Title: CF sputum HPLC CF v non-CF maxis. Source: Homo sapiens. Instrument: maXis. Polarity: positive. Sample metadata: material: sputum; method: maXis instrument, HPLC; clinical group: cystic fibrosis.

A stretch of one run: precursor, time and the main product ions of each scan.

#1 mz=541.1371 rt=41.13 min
**Strong [> 25 %]** 149.0489 150.0519 158.9698 167.0546 223.0607 225.0779 226.0442 227.0538 283.0497 284.0480 285.0137 287.0135 299.0607 300.0636 310.7110 328.1668 346.9657 355.0723 356.0735 357.0645 361.0464 374.0760 375.0764 407.3779 408.2732 418.3859 527.2299 539.2400

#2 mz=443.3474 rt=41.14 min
**Strong [> 25 %]** 174.9357 176.9953 254.2386 278.2046 329.1833 375.2299 418.0444 440.2830 441.2782 441.3211

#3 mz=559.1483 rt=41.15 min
**Strong [> 25 %]** 559.1328

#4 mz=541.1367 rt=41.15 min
**Strong [> 25 %]** 129.9865 193.0773 223.0664 226.0395 239.1028 267.0008 268.0002 281.0505 283.0535 285.0093 287.0103 299.0616 300.0636 302.0640 347.9628 356.0730 358.0654 447.9337 486.2703

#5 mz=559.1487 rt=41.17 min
**Strong [> 25 %]** 559.1325

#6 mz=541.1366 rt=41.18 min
**Weak [≤ 25 %]** 132.0364 148.0616 158.9698 207.1426 241.1050 268.0060 355.0675 361.0321 373.0902 417.1019 427.8407 472.2471
**Strong [> 25 %]** 167.0589 207.0346 223.0625 224.0725 269.0055 281.0549 285.0120 287.0067 299.0641 300.0599 301.0544 356.0713 357.0665 358.0644 521.3394 539.1767

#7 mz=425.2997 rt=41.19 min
**Strong [> 25 %]** 95.0843 155.1107 256.0932 299.1818 315.1212 423.1890 423.2555

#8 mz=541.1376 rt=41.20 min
**Strong [> 25 %]** 69.9933 134.9974 143.9512 202.9943 223.0613 224.0677 225.0434 225.0614 226.0431 227.0398 227.0600 270.9633 281.0538 283.1538 297.0698 299.0583 300.0624 301.0611 302.0617 303.0639 355.0677 356.0679 357.0700 391.1111 416.0343 432.9008 469.3348 519.7649

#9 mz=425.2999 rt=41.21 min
**Strong [> 25 %]** 149.0428 186.1457 299.1859 315.1173 322.2188 355.2840

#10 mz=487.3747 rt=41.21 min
**Strong [> 25 %]** 129.9882 225.0449 287.1877 411.2589 485.1081 485.3452

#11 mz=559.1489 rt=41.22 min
**Strong [> 25 %]** 559.1329

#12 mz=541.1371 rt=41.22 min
**Weak [≤ 25 %]** 150.0422
**Strong [> 25 %]** 149.0437 153.0476 168.0574 222.0814 223.0654 225.0443 226.0513 227.0927 281.0465 284.0554 285.0091 286.0054 299.0637 300.0638 301.0604 302.0612 303.0617 355.0692 356.0705 357.0686 358.0871 361.0267 362.0313 430.6539 490.5670 533.4290 539.3302

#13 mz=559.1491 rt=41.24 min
**Strong [> 25 %]** 559.1330

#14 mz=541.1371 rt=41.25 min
**Weak [≤ 25 %]** 149.0511 150.0421 158.9652 207.0251 270.9798 285.0162 390.1171 397.9666 510.3487 513.5875
**Strong [> 25 %]** 129.9876 223.0663 226.0415 226.9518 227.0392 265.9648 267.9987 283.0408 286.0105 287.0117 299.0641 301.0575 355.0715 356.0695 357.0723 358.0719 416.0466 516.3170

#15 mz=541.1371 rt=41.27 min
**Weak [≤ 25 %]** 146.1082 208.0357 286.0114 289.0718 337.1730 365.1844
**Strong [> 25 %]** 149.0462 223.0598 228.0448 267.0027 268.0046 269.9899 282.0532 283.0396 285.0097 287.0019 299.0680 299.0799 300.0618 301.0601 346.9695 355.0627 356.0681 357.0682 360.0267 418.0374

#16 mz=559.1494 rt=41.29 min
**Strong [> 25 %]** 559.1313

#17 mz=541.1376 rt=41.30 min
**Weak [≤ 25 %]** 148.0660 151.0427 299.0641 302.0550 330.9558 498.3818 504.3380
**Strong [> 25 %]** 223.0627 224.0639 225.0553 226.0422 227.0335 266.9972 281.0581 282.0564 285.0059 286.0064 287.0079 300.0647 301.0585 341.0262 355.0685 356.0727 357.0665 358.0627 361.0312 372.1046 373.0951

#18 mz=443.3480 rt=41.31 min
**Strong [> 25 %]** 145.1006 224.0911 225.0453 235.1253 311.2992 441.2585 441.3231

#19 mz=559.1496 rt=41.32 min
**Strong [> 25 %]** 559.1322

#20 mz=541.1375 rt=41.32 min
**Weak [≤ 25 %]** 147.0809 151.0519 208.0360 342.0280 527.1334 531.2404
**Strong [> 25 %]** 200.9506 207.0301 223.0630 224.0652 226.0419 267.9954 268.0373 268.9969 281.0534 285.0080 286.0124 287.0032 288.0064 299.0625 300.0625 301.0630 355.0706 356.0706 357.0728 358.0692 374.0775 504.8345

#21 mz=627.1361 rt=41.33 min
**Weak [≤ 25 %]** 100.0780 137.0012 137.9959 211.0199 226.9523 325.2126 337.0750 359.0582 467.0985 468.1009 541.1159 542.1205 543.1227 558.0939 559.2404 562.1270 563.1357 581.1121 582.1099 583.1146 625.3569
**Strong [> 25 %]** 559.1309 560.1324 561.1279

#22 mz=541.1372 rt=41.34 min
**Strong [> 25 %]** 132.9883 148.0715 149.0503 158.9621 167.0536 209.0294 223.0639 225.0581 226.0578 227.0360 239.0932 266.9965 268.0008 282.0558 283.0474 285.0089 286.0104 287.0117 299.0613 300.0633 301.0633 302.0569 344.9792 355.0698 356.0705 357.0681 358.0632 539.4792

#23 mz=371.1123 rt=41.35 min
**Weak [≤ 25 %]** 149.0439 150.0521 154.0279 167.0524 169.0329 169.0562 194.0867 207.0311 213.0323 238.2332 265.0218 265.1986 268.0016 268.9807 269.9802 278.9941 281.0528 283.0335 283.2547 286.0082 287.0110 300.0658 301.0555 303.0205 369.4260
**Strong [> 25 %]** 267.0012 285.0090 299.0626

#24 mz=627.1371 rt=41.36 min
**Weak [≤ 25 %]** 137.0007 211.0179 226.9493 287.1952 311.2823 325.2090 393.0772 433.0802 467.1017 469.0968 541.1267 542.1247 543.1199 544.0991 562.1255 563.1193 581.1095 582.1155 583.1176
**Strong [> 25 %]** 559.1317 560.1312 561.1329

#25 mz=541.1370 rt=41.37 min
**Weak [≤ 25 %]** 285.0706 326.2030
**Strong [> 25 %]** 147.0592 149.0461 207.0314 223.0641 224.0679 225.0466 226.0442 267.0049 267.9982 268.9950 282.0427 285.0099 286.0074 287.0075 299.0593 300.0593 301.0622 355.0719 356.0714 357.0706 358.0632 359.0654 361.0216 362.0349 386.8294 416.0383

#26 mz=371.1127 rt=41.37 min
**Weak [≤ 25 %]** 128.0709 133.0121 147.0664 151.0233 167.0599 168.0535 169.0369 228.0222 246.8153 250.9648 265.0257 267.9958 281.0479 283.0356 286.0145 287.0109 288.0085 299.1196 300.0616 301.0532 303.0262 325.2091 368.4227
**Strong [> 25 %]** 149.0466 266.9983 268.9785 285.0098 299.0616

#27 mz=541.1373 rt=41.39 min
**Weak [≤ 25 %]** 151.0421 221.0838 267.0011 538.2514
**Strong [> 25 %]** 209.0291 223.0660 225.0487 226.0479 227.0364 265.9615 268.9983 270.9852 283.0486 285.0111 286.0069 287.0074 299.0613 300.0622 301.0558 355.0628 356.0687 357.0685 358.0648 361.0233 372.1056 373.0881 416.0406 417.0260

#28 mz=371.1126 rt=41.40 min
**Weak [≤ 25 %]** 150.0464 151.0269 167.0552 219.2372 225.0440 268.0015 268.9828 269.9857 273.0684 281.0513 282.0509 282.0775 283.0316 284.0324 287.0083 300.0639 301.0557 302.0632 303.0242 324.3170 339.0439 369.2946 369.4250
**Strong [> 25 %]** 149.0456 266.9998 285.0110 286.0088 299.0607

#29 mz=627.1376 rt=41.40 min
**Weak [≤ 25 %]** 137.0013 211.0184 285.0426 325.2107 326.2186 359.0617 360.0602 433.0671 467.1060 468.0779 541.1254 542.1097 543.1126 562.1296 563.1305 581.1105 582.1164 583.1221
**Strong [> 25 %]** 559.1302 560.1331 561.1295

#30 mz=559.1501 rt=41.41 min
**Strong [> 25 %]** 559.1327
